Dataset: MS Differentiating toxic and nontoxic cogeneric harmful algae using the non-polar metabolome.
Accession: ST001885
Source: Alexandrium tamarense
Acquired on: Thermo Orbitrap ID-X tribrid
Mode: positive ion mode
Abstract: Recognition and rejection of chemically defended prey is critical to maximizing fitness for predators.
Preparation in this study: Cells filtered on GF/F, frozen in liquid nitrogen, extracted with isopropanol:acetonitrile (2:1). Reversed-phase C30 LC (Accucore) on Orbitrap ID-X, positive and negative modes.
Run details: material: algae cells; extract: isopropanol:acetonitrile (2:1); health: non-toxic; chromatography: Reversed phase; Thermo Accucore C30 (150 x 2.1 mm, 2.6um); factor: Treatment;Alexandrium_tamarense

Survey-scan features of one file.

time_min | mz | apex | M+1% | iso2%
8.86 | 1119.936 | 2.0e6 | - | -
8.86 | 904.833 | 9.1e5 | 77 | -
8.86 | 908.807 | 8.7e5 | 54 | 20
8.86 | 872.719 | 5.3e5 | - | -
8.86 | 1174.907 | 5.2e5 | - | -
8.86 | 903.812 | 3.9e5 | 69 | -
8.86 | 932.864 | 3.7e5 | 44 | -
8.87 | 1714.509 | 9.7e5 | 108 | 72
8.87 | 892.833 | 9.3e5 | 55 | -
8.87 | 937.890 | 6.9e5 | 23 | -
8.87 | 924.732 | 6.2e5 | - | -
8.87 | 966.885 | 5.3e5 | - | -
8.87 | 1721.502 | 4.8e5 | 53 | -
8.87 | 885.801 | 4.4e5 | - | -
8.88 | 1709.554 | 2.4e6 | 122 | 78
8.88 | 887.746 | 7.1e5 | - | -
8.89 | 1688.494 | 3.0e6 | 105 | 67
8.89 | 577.519 | 1.2e6 | 36 | -
8.89 | 1716.547 | 8.2e5 | 54 | 27
8.89 | 952.869 | 7.2e5 | 79 | 20
8.89 | 173.448 | 5.5e5 | - | -
8.89 | 1241.063 | 4.9e5 | 79 | 58
8.89 | 1715.544 | 4.6e5 | - | -
8.89 | 778.765 | 4.6e5 | 66 | -
8.89 | 1575.402 | 3.9e5 | 126 | -
8.90 | 1657.523 | 1.8e6 | 77 | 54
8.90 | 906.849 | 1.6e6 | 55 | -
8.90 | 551.503 | 9.7e5 | 33 | -
8.90 | 923.729 | 7.1e5 | - | -
8.90 | 1662.478 | 6.3e5 | 87 | 53
8.90 | 832.776 | 1.6e6 | 78 | 21
8.90 | 888.750 | 5.6e5 | 44 | -
8.91 | 894.849 | 2.5e6 | 55 | 26
8.91 | 908.864 | 1.7e6 | 64 | 23
8.91 | 871.715 | 9.8e5 | - | -
8.92 | 1120.948 | 2.7e6 | 82 | -
8.92 | 829.726 | 1.8e6 | 58 | 18
8.92 | 1146.963 | 1.3e6 | 89 | 35
8.92 | 936.838 | 8.3e5 | 78 | 23
8.92 | 1497.355 | 8.1e5 | 98 | 55
8.92 | 1502.311 | 7.6e5 | 93 | 56
8.92 | 886.822 | 5.9e5 | 65 | -
8.92 | 1389.219 | 3.7e5 | 102 | -
8.93 | 1311.172 | 2.0e6 | 101 | 49
8.93 | 664.603 | 1.9e6 | 46 | 11
8.93 | 1096.948 | 1.1e6 | 88 | 37
8.93 | 369.352 | 6.7e5 | 26 | -
8.94 | 1171.967 | 2.5e6 | - | -
8.94 | 1151.919 | 4.8e5 | 94 | -
8.94 | 1316.127 | 4.7e5 | 110 | 57
8.94 | 1101.903 | 4.2e5 | 78 | -
8.95 | 1125.903 | 8.6e5 | 88 | 39
8.95 | 902.817 | 5.6e5 | 43 | -
8.97 | 1170.963 | 2.9e6 | - | -
8.97 | 978.864 | 6.6e5 | 79 | 26
8.97 | 1249.011 | 6.0e5 | 89 | 45
8.97 | 883.764 | 5.3e5 | 27 | -
8.97 | 904.833 | 5.0e5 | - | -
8.97 | 1191.026 | 4.8e5 | 74 | -
8.97 | 926.818 | 3.6e5 | - | -
8.98 | 1175.919 | 9.9e5 | 83 | 39
8.98 | 1172.971 | 9.8e5 | - | -
8.98 | 1198.994 | 6.9e5 | 87 | 58
8.99 | 1241.042 | 5.1e5 | 82 | 33
9.00 | 1020.917 | 5.6e5 | 70 | 23
9.02 | 393.298 | 4.0e5 | - | -
9.02 | 1156.927 | 1.1e6 | 102 | 41
9.02 | 878.796 | 4.4e5 | 73 | 30
9.02 | 742.650 | 4.4e5 | 68 | 20
9.06 | 1099.888 | 4.5e5 | - | -
9.07 | 1094.932 | 9.5e5 | 79 | -
9.07 | 1068.917 | 4.4e5 | - | -
9.08 | 1196.979 | 1.1e6 | 86 | -
9.08 | 1028.864 | 4.9e5 | 72 | 32
9.09 | 978.848 | 2.9e6 | 69 | 20
9.09 | 983.804 | 5.8e5 | 60 | 24
9.10 | 907.773 | 2.5e6 | 61 | 24
9.10 | 972.895 | 2.2e6 | 69 | 23
9.10 | 986.911 | 1.7e6 | 70 | 25
9.10 | 864.802 | 4.9e5 | 57 | 15
9.11 | 957.788 | 3.3e6 | 71 | 24
9.11 | 1022.911 | 2.0e6 | 84 | 33
9.11 | 1036.927 | 1.6e6 | 71 | 26
9.11 | 930.849 | 4.1e5 | 80 | -
9.12 | 1096.948 | 9.6e5 | 83 | -
9.12 | 1072.948 | 7.9e5 | 73 | 26
9.12 | 1070.932 | 4.8e5 | - | -
9.13 | 1046.932 | 8.5e5 | 72 | 26
9.13 | 1051.888 | 4.3e5 | 66 | 23
9.14 | 808.776 | 4.7e5 | - | -
9.14 | 782.760 | 2.8e6 | 58 | 13
9.14 | 1172.979 | 1.8e6 | 82 | -
9.14 | 852.838 | 7.3e5 | 54 | 21
9.14 | 1124.970 | 4.8e5 | - | -
9.15 | 787.715 | 9.3e5 | 54 | 16
9.15 | 1103.919 | 8.1e5 | 80 | 31
9.15 | 1177.934 | 5.2e5 | 104 | -
9.15 | 866.854 | 4.8e5 | 81 | 29
9.15 | 226.951 | 4.6e5 | - | -
9.15 | 926.818 | 4.2e5 | 57 | -
9.15 | 1071.936 | 3.9e5 | - | -
9.16 | 1098.963 | 2.1e6 | 79 | 29
9.16 | 1183.057 | 4.5e5 | 79 | 38
9.17 | 1148.979 | 3.3e6 | 73 | 29
9.17 | 1004.864 | 1.9e6 | 71 | 28
9.17 | 1153.935 | 1.2e6 | 74 | 35
9.17 | 1219.057 | 6.4e5 | 86 | 33
9.17 | 1169.042 | 5.4e5 | 83 | 42
9.17 | 1233.073 | 4.4e5 | 101 | 52
9.17 | 1009.820 | 4.2e5 | 75 | 25
9.19 | 834.791 | 8.6e5 | 50 | -
9.21 | 413.266 | 2.1e6 | 26 | -
9.21 | 1054.880 | 5.8e5 | 70 | 25
9.24 | 1500.253 | 7.0e5 | 120 | 64
9.25 | 1495.297 | 1.9e6 | 118 | 63
9.25 | 761.621 | 6.7e5 | 62 | 15
9.26 | 1222.995 | 1.2e6 | 84 | 39
9.26 | 905.835 | 4.4e5 | - | -
9.27 | 1201.010 | 4.1e5 | 80 | 37
9.27 | 1617.449 | 3.7e5 | 114 | 61
9.28 | 928.833 | 1.7e6 | 66 | 22
9.28 | 1405.250 | 5.6e5 | 90 | 57
9.28 | 934.880 | 3.8e5 | 60 | -
9.29 | 1174.995 | 1.4e6 | 78 | 32
9.29 | 1124.976 | 1.1e6 | - | -
9.29 | 906.849 | 6.7e5 | 76 | 24
9.29 | 1739.601 | 4.9e5 | 119 | 76
9.29 | 778.765 | 3.9e5 | 61 | 22
9.29 | 1129.934 | 3.7e5 | 86 | -
9.30 | 1030.880 | 2.4e6 | 71 | 30
9.30 | 910.822 | 9.1e5 | 67 | 26
9.30 | 1080.896 | 8.7e5 | 75 | 30
9.30 | 1315.203 | 4.5e5 | 89 | 51
9.30 | 1263.172 | 4.5e5 | 81 | 44
9.31 | 922.880 | 1.1e6 | 55 | 19
9.31 | 857.757 | 8.8e5 | 49 | 19
9.31 | 936.896 | 7.3e5 | 66 | 23
9.31 | 1032.911 | 3.7e5 | 70 | 29
9.32 | 1072.948 | 8.1e5 | - | -
9.32 | 1127.919 | 6.0e5 | - | -
9.33 | 1006.895 | 3.4e6 | 75 | 31
9.33 | 1355.234 | 4.4e5 | 97 | 53
9.34 | 1048.948 | 3.6e6 | 71 | 28
9.34 | 794.681 | 3.0e6 | 63 | 18
9.34 | 1053.903 | 1.2e6 | 68 | 27
9.34 | 1119.026 | 7.5e5 | 81 | 37
9.34 | 1133.042 | 6.3e5 | 79 | 32
9.34 | 962.854 | 4.0e5 | 59 | 22
9.35 | 1395.266 | 9.5e5 | 90 | 56
9.35 | 706.650 | 8.0e5 | 60 | 13
9.35 | 974.911 | 7.3e5 | 64 | 16
9.35 | 909.788 | 6.8e5 | 60 | 22
9.35 | 988.927 | 6.0e5 | 65 | 25
9.35 | 1128.922 | 4.7e5 | - | -
9.37 | 1122.964 | 3.0e6 | 69 | -
9.37 | 1184.958 | 6.1e5 | 92 | 40
9.38 | 1193.042 | 4.5e5 | 84 | -
9.38 | 1207.057 | 3.9e5 | 87 | -
9.38 | 1105.935 | 7.6e5 | 76 | 35
9.39 | 1100.979 | 3.2e6 | 76 | 30
9.39 | 1171.058 | 6.3e5 | 90 | 36
9.39 | 1155.950 | 4.6e5 | 77 | 30
9.39 | 1185.073 | 4.6e5 | 89 | 48
9.40 | 1150.995 | 2.2e6 | 77 | 31
9.41 | 1124.979 | 3.1e6 | 77 | -
9.41 | 1074.963 | 2.1e6 | 77 | 29
9.41 | 1145.042 | 4.8e5 | 74 | -
9.41 | 1143.026 | 4.8e5 | 69 | -
9.41 | 1058.999 | 3.9e5 | 86 | 38
9.41 | 1209.073 | 3.7e5 | 77 | -
9.42 | 1072.948 | 2.4e6 | 70 | -
9.42 | 1000.927 | 1.4e6 | 71 | 27
9.42 | 1247.089 | 8.5e5 | 85 | 49
9.42 | 1203.026 | 8.3e5 | 77 | 34
9.42 | 1006.880 | 7.7e5 | 71 | 17
9.42 | 1131.950 | 7.5e5 | 91 | 36
9.42 | 764.574 | 6.8e5 | 47 | 14
9.42 | 1195.057 | 5.7e5 | 81 | -
9.42 | 1211.088 | 5.3e5 | 82 | 47
9.42 | 1129.934 | 5.0e5 | 80 | -
9.42 | 1079.919 | 4.2e5 | 78 | -
9.43 | 836.807 | 1.6e6 | 45 | 19
9.43 | 1181.966 | 1.3e6 | 88 | 41
9.43 | 954.849 | 1.2e6 | 62 | 18
9.43 | 935.804 | 1.0e6 | 70 | 21
9.43 | 1014.943 | 9.8e5 | 76 | 29
9.43 | 985.820 | 7.1e5 | 79 | 29
9.43 | 1050.943 | 7.0e5 | 90 | 26
9.43 | 1261.104 | 7.0e5 | 96 | 39
9.43 | 1197.073 | 6.9e5 | 80 | 41
9.44 | 880.869 | 1.2e6 | 68 | 20
9.44 | 894.885 | 1.0e6 | 65 | 23
9.44 | 815.747 | 8.6e5 | 64 | 14
9.44 | 1064.958 | 6.4e5 | 81 | 34
9.44 | 864.838 | 6.3e5 | 54 | 17
9.45 | 479.392 | 2.8e6 | - | -
9.45 | 1032.896 | 2.0e6 | 77 | 27
9.45 | 1303.058 | 6.6e5 | 95 | 37
9.45 | 1253.042 | 4.4e5 | 114 | 53
9.47 | 1099.967 | 6.3e5 | - | -
9.49 | 1050.964 | 5.4e5 | 75 | 28
9.50 | 956.864 | 2.5e6 | 76 | 24
9.50 | 911.804 | 1.4e6 | 58 | 20
9.50 | 1187.089 | 6.9e5 | 70 | 29
9.50 | 1107.950 | 6.4e5 | 71 | -
9.50 | 976.927 | 2.3e6 | 65 | 23
9.50 | 806.796 | 2.2e6 | 55 | 16
9.50 | 990.943 | 1.8e6 | 77 | 26
9.50 | 1081.935 | 1.3e6 | 65 | 26
9.50 | 1147.057 | 1.3e6 | 84 | 35
9.50 | 1161.073 | 1.0e6 | 81 | 33
9.50 | 458.420 | 8.7e5 | - | -
9.50 | 1173.073 | 6.3e5 | 92 | -
9.50 | 1022.932 | 4.8e5 | 81 | 25
9.50 | 938.854 | 4.3e5 | 74 | 24
9.51 | 338.342 | 7.3e5 | - | -
9.51 | 950.911 | 5.9e5 | 71 | 20
9.51 | 964.927 | 5.2e5 | 63 | 18
9.51 | 480.396 | 4.6e5 | - | -
9.53 | 1129.011 | 3.2e6 | 77 | 28
9.53 | 1319.235 | 1.7e6 | 109 | 48
9.53 | 1359.266 | 8.8e5 | 111 | 58
9.53 | 1199.089 | 5.2e5 | 78 | -
9.53 | 1133.966 | 4.7e5 | 83 | -
9.54 | 932.864 | 3.2e6 | 72 | 23
9.54 | 1179.026 | 2.0e6 | 77 | 34
9.54 | 770.681 | 1.2e6 | 54 | 15
9.54 | 464.373 | 5.0e5 | - | -
9.54 | 1307.235 | 5.0e5 | 85 | 37
9.54 | 668.634 | 4.3e5 | 40 | -
9.54 | 1213.105 | 3.8e5 | 81 | -
9.55 | 836.728 | 1.8e6 | 69 | 19
9.55 | 1293.219 | 1.8e6 | 93 | 41
9.55 | 448.327 | 5.7e5 | - | -
9.55 | 1333.250 | 5.2e5 | 111 | 59
9.56 | 1100.979 | 3.3e6 | 73 | -
9.56 | 1151.998 | 1.5e6 | - | -
9.56 | 1267.203 | 1.3e6 | 95 | 44
9.56 | 279.159 | 1.1e6 | - | -
9.56 | 369.352 | 1.1e6 | 23 | -
9.56 | 1171.058 | 5.1e5 | 80 | -
9.56 | 472.436 | 4.7e5 | - | -
9.56 | 1185.073 | 3.8e5 | 79 | -
9.56 | 1105.935 | 3.8e5 | 84 | -
9.57 | 1891.788 | 3.8e5 | 132 | 98
9.58 | 1034.911 | 2.2e6 | 71 | 23
9.58 | 1322.250 | 3.8e5 | 54 | 21
9.59 | 1028.958 | 1.7e6 | 79 | 27
9.59 | 1078.974 | 1.7e6 | 85 | 30
9.59 | 1042.974 | 1.7e6 | 59 | 28
9.59 | 1092.989 | 1.4e6 | 82 | 38
9.59 | 1013.851 | 1.1e6 | 71 | 35
9.59 | 963.835 | 9.3e5 | 68 | 27
9.61 | 838.822 | 1.0e6 | 54 | 15
9.62 | 1135.981 | 5.8e5 | 58 | 28
9.62 | 1078.995 | 4.3e5 | 73 | 35
9.63 | 1131.026 | 3.0e6 | 79 | 33
9.63 | 1175.089 | 8.9e5 | 83 | 28
9.63 | 1189.104 | 6.8e5 | 72 | 44
9.63 | 1201.104 | 5.8e5 | 92 | 32
9.63 | 1109.966 | 5.8e5 | 89 | 35
9.63 | 1215.120 | 4.5e5 | 104 | 46
9.64 | 1050.964 | 4.5e5 | 70 | 23
9.66 | 908.864 | 3.3e6 | 63 | 21
9.66 | 1004.958 | 1.1e6 | 79 | 24
9.66 | 1018.974 | 8.7e5 | 68 | 26
9.66 | 939.835 | 5.9e5 | 66 | 22
9.67 | 978.943 | 5.4e5 | 74 | 23
9.67 | 992.958 | 4.4e5 | 74 | 27
9.68 | 1030.974 | 4.5e5 | 94 | 30
9.68 | 1241.021 | 4.4e5 | 80 | 33
9.69 | 1044.990 | 4.2e5 | 63 | 28
9.72 | 1403.328 | 4.1e5 | 98 | 48
9.74 | 1377.313 | 4.6e5 | 111 | 48
9.74 | 1133.042 | 1.1e6 | 82 | 30
9.74 | 1088.958 | 5.0e5 | 71 | 35
9.74 | 892.812 | 4.6e5 | 63 | 21
9.75 | 1334.270 | 4.2e5 | 104 | 59
9.75 | 1351.297 | 4.1e5 | 100 | 48
9.76 | 800.604 | 4.5e5 | - | -
9.80 | 1032.989 | 1.3e6 | 73 | 24
9.80 | 1047.005 | 1.0e6 | 69 | 24
9.81 | 936.896 | 9.1e5 | 60 | 20
9.81 | 967.866 | 6.8e5 | 79 | 23
9.85 | 894.827 | 5.0e5 | 59 | 25
9.86 | 964.906 | 3.7e5 | 83 | 22
9.91 | 920.843 | 4.6e5 | 62 | 18
10.01 | 1006.953 | 3.7e5 | 68 | 27
10.02 | 922.859 | 4.1e5 | 70 | 21
10.15 | 480.396 | 4.5e5 | - | -
10.18 | 1301.166 | 4.2e5 | 107 | 55
10.37 | 822.755 | 5.8e5 | 49 | -
10.37 | 868.739 | 5.3e5 | - | -
10.37 | 850.786 | 4.9e5 | 49 | -
10.37 | 922.786 | 4.3e5 | - | -
10.37 | 818.724 | 4.1e5 | - | -
10.44 | 473.431 | 4.2e5 | 33 | -
10.49 | 493.408 | 1.6e6 | - | -
11.34 | 448.327 | 4.1e5 | - | -
11.42 | 414.270 | 9.1e5 | - | -
11.63 | 413.266 | 3.4e6 | - | -
11.70 | 846.754 | 5.9e5 | - | -
11.71 | 800.604 | 3.2e6 | 51 | -
11.72 | 301.141 | 1.6e6 | 16 | -
11.72 | 393.297 | 5.6e5 | - | -
11.72 | 429.240 | 4.1e5 | - | -
11.75 | 814.619 | 3.2e6 | 55 | 15
11.75 | 772.572 | 1.5e6 | 48 | -
11.75 | 868.739 | 1.2e6 | 68 | -
11.75 | 912.729 | 1.1e6 | 59 | 16
11.75 | 872.604 | 1.0e6 | 64 | -
11.75 | 846.755 | 1.0e6 | 46 | -
11.75 | 750.559 | 9.8e5 | 49 | -
11.75 | 922.786 | 9.6e5 | 71 | 19
11.75 | 896.770 | 9.6e5 | 66 | 19
11.75 | 822.755 | 9.5e5 | 56 | 18
11.75 | 786.588 | 9.3e5 | - | -
11.75 | 918.755 | 9.0e5 | 63 | -
11.75 | 850.786 | 8.0e5 | 62 | -
11.75 | 818.724 | 7.4e5 | 60 | -
11.75 | 848.770 | 7.3e5 | 55 | -
11.75 | 968.770 | 7.3e5 | - | -
11.75 | 894.755 | 7.0e5 | 51 | -
11.75 | 876.802 | 5.8e5 | 65 | -
11.75 | 700.627 | 5.7e5 | - | -
11.75 | 890.723 | 5.3e5 | - | -
11.75 | 908.698 | 5.2e5 | - | -
11.75 | 786.516 | 5.0e5 | - | -
11.75 | 844.739 | 4.3e5 | 57 | -
11.75 | 872.770 | 4.3e5 | 62 | -
11.75 | 840.708 | 4.2e5 | - | -
11.75 | 705.583 | 4.1e5 | - | -
11.75 | 926.744 | 4.1e5 | - | -
11.75 | 949.571 | 3.9e5 | - | -
11.75 | 932.676 | 3.8e5 | 68 | -
11.75 | 658.541 | 3.7e5 | 49 | -
11.75 | 794.724 | 3.7e5 | 68 | -
11.75 | 888.708 | 3.6e5 | 75 | -
11.75 | 498.901 | 1.3e6 | 11 | -
11.75 | 702.864 | 1.0e6 | 12 | -
11.75 | 906.826 | 7.4e5 | 17 | -
11.75 | 974.813 | 5.6e5 | - | -
11.75 | 158.964 | 5.0e5 | - | -
11.76 | 226.951 | 2.0e6 | 3 | 2
11.76 | 430.914 | 1.6e6 | - | -
11.76 | 566.889 | 1.2e6 | 13 | 3
11.76 | 770.851 | 9.5e5 | 10 | 6
11.76 | 362.926 | 9.5e5 | 6 | -
11.76 | 634.876 | 9.2e5 | 14 | 5
11.76 | 838.838 | 8.4e5 | 15 | -
11.76 | 1042.801 | 5.5e5 | 17 | -
11.76 | 1110.788 | 4.8e5 | 15 | -
11.87 | 800.604 | 2.2e6 | 55 | 14
11.87 | 772.572 | 6.2e5 | 57 | 13
11.88 | 814.619 | 8.8e5 | 62 | 16
11.88 | 872.604 | 3.9e5 | 58 | 20
